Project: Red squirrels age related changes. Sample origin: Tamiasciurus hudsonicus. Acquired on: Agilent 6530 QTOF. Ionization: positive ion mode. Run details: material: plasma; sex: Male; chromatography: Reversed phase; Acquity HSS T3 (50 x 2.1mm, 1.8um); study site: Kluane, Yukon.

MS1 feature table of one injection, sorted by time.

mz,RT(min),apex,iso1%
357.278,20.24,1.1e4,37
211.134,20.24,7.7e3,13
313.225,20.24,3.7e3,-
375.286,20.24,3.3e3,-
295.226,20.25,1.6e4,20
195.139,20.25,5.8e3,-
408.176,20.25,3.1e3,-
227.167,20.26,7.1e3,15
309.239,20.26,3.3e3,-
277.216,20.27,7.0e3,-
351.196,20.27,5.2e3,-
167.017,20.27,5.6e3,-
357.204,20.27,4.1e3,-
223.169,20.27,3.8e3,-
155.107,20.27,3.2e3,-
536.335,20.29,1.8e4,33
518.324,20.29,3.8e3,-
310.237,20.30,1.2e4,-
310.235,20.31,1.2e4,-
288.254,20.31,1.0e4,21
225.150,20.31,9.5e3,17
291.194,20.31,3.2e3,-
167.013,20.32,6.4e3,-
291.197,20.33,3.1e3,27
415.283,20.35,1.0e4,31
552.330,20.35,7.5e3,34
635.378,20.35,7.1e3,37
303.207,20.36,2.1e4,21
179.143,20.36,7.0e3,-
577.373,20.36,6.3e3,46
325.195,20.36,4.8e3,-
371.221,20.36,3.9e3,34
301.214,20.37,3.0e3,-
421.250,20.37,3.0e3,-
221.154,20.39,6.0e3,21
337.235,20.40,1.7e4,21
391.247,20.40,1.4e4,24
261.149,20.40,5.3e3,-
419.241,20.40,5.0e3,25
140.993,20.40,3.5e3,-
409.221,20.42,1.3e4,22
404.265,20.42,3.2e3,-
393.251,20.42,3.1e3,-
379.246,20.43,1.3e4,26
244.228,20.43,6.9e3,20
266.209,20.43,6.0e3,-
374.288,20.43,3.3e3,-
389.231,20.45,1.6e4,27
325.237,20.45,5.5e3,25
307.226,20.45,3.9e3,32
347.221,20.46,1.5e4,21
291.196,20.46,6.6e3,21
255.195,20.46,3.9e3,17
367.243,20.46,3.8e3,24
360.275,20.47,4.0e3,-
187.134,20.49,3.2e3,-
391.280,20.50,1.4e4,26
413.267,20.50,1.1e4,29
376.306,20.51,5.3e3,25
241.183,20.52,4.9e3,-
500.304,20.52,4.3e3,-
423.291,20.52,3.3e3,-
303.195,20.53,1.9e4,20
263.201,20.53,1.6e4,20
200.202,20.53,6.5e3,19
289.180,20.53,5.7e3,-
421.223,20.54,1.7e4,-
205.195,20.54,8.0e3,20
416.265,20.54,3.8e3,-
251.170,20.54,3.8e3,-
383.223,20.57,9.8e3,27
295.224,20.57,3.6e3,28
378.264,20.57,3.9e3,-
313.186,20.59,8.1e3,-
277.181,20.59,6.8e3,-
327.196,20.59,5.7e3,25
237.183,20.59,3.3e3,-
391.279,20.60,1.3e4,-
817.583,20.60,1.0e4,56
560.334,20.60,5.4e3,38
301.216,20.60,5.2e3,22
835.498,20.60,4.4e3,53
839.565,20.61,1.3e4,52
224.125,20.61,1.1e4,31
244.638,20.61,5.2e3,35
447.246,20.61,3.9e3,31
558.317,20.62,8.5e3,30
163.076,20.62,4.5e3,-
323.221,20.62,3.6e3,-
365.137,20.62,1.9e4,26
395.275,20.62,3.6e3,-
287.646,20.62,3.5e3,51
344.280,20.63,1.5e4,-
309.243,20.64,1.1e4,23
413.225,20.64,3.2e3,-
360.275,20.65,4.9e3,-
343.245,20.65,3.3e3,-
262.181,20.67,3.4e3,-
277.187,20.69,3.3e3,-
415.282,20.70,1.2e4,27
319.224,20.70,5.1e3,24
328.249,20.70,3.1e3,-
311.222,20.71,1.6e4,21
375.289,20.71,7.4e3,-
398.325,20.71,4.3e3,42
300.290,20.72,6.3e3,-
289.160,20.73,8.7e3,-
241.182,20.74,4.9e3,-
567.163,20.75,1.6e4,39
545.182,20.75,7.4e3,35
294.213,20.76,4.0e3,-
293.212,20.77,2.0e4,20
195.601,20.77,3.7e3,-
332.234,20.78,6.3e3,-
538.350,20.80,6.4e3,31
57.071,20.80,4.1e3,-
579.295,20.81,3.9e3,33
359.221,20.82,5.3e3,-
357.208,20.82,3.2e3,-
376.305,20.82,3.1e3,-
371.227,20.82,3.0e3,-
536.335,20.82,1.1e4,-
345.205,20.83,1.0e4,25
269.209,20.83,3.6e3,-
211.112,20.86,3.6e3,-
446.348,20.87,1.3e4,31
313.145,20.88,1.3e4,22
339.251,20.88,1.1e4,23
413.220,20.88,7.7e3,24
373.228,20.88,6.7e3,-
281.240,20.88,3.6e3,-
91.055,20.88,3.6e3,-
275.200,20.90,3.2e3,-
393.261,20.92,3.2e3,27
291.226,20.94,4.6e3,-
373.235,20.95,5.8e3,-
269.217,20.95,4.9e3,-
415.247,20.95,4.1e3,29
538.351,20.96,5.0e3,41
145.955,20.96,4.3e3,-
205.086,20.97,1.9e4,16
149.023,20.97,1.4e4,14
579.295,20.97,8.1e3,33
447.312,20.97,1.4e4,30
469.294,20.97,8.1e3,28
351.250,20.98,4.7e3,-
116.986,21.00,5.6e3,-
363.218,21.02,3.4e3,-
315.195,21.02,1.9e4,21
323.223,21.05,1.1e4,28
337.235,21.05,1.0e4,25
305.215,21.05,4.4e3,-
379.214,21.06,4.6e3,-
391.246,21.08,2.1e4,25
501.318,21.08,1.0e4,32
558.318,21.08,9.8e3,33
536.334,21.08,6.8e3,31
385.234,21.08,3.2e3,-
580.302,21.09,3.1e3,36
378.241,21.11,9.5e3,-
379.221,21.11,6.6e3,27
403.247,21.12,7.3e3,29
302.306,21.12,4.6e3,22
372.276,21.12,3.4e3,-
284.331,21.12,3.2e3,-
359.221,21.12,1.1e4,28
347.220,21.13,2.1e4,20
351.250,21.13,5.6e3,-
387.219,21.13,4.3e3,27
405.257,21.13,4.1e3,-
443.281,21.13,3.5e3,32
295.171,21.13,3.5e3,-
393.262,21.14,1.3e4,28
419.243,21.15,5.6e3,30
361.233,21.15,3.4e3,-
423.230,21.17,5.4e3,-
974.930,21.18,4.5e3,-
975.369,21.18,3.1e3,-
970.938,21.19,1.1e4,-
971.160,21.19,5.2e3,-
405.240,21.20,4.9e3,-
558.321,21.20,4.2e3,-
333.205,21.23,1.4e4,18
293.210,21.24,1.7e4,21
345.205,21.24,1.1e4,22
455.313,21.24,6.7e3,33
253.216,21.24,6.5e3,18
393.262,21.24,6.3e3,-
387.218,21.24,4.9e3,-
433.330,21.24,3.5e3,-
421.257,21.26,6.3e3,28
361.234,21.26,5.5e3,29
391.247,21.27,1.8e4,27
193.159,21.27,7.9e3,21
378.259,21.27,7.7e3,-
265.178,21.28,2.1e4,16
540.366,21.28,1.0e4,31
562.350,21.28,1.0e4,36
243.195,21.28,6.0e3,-
482.309,21.28,3.6e3,-
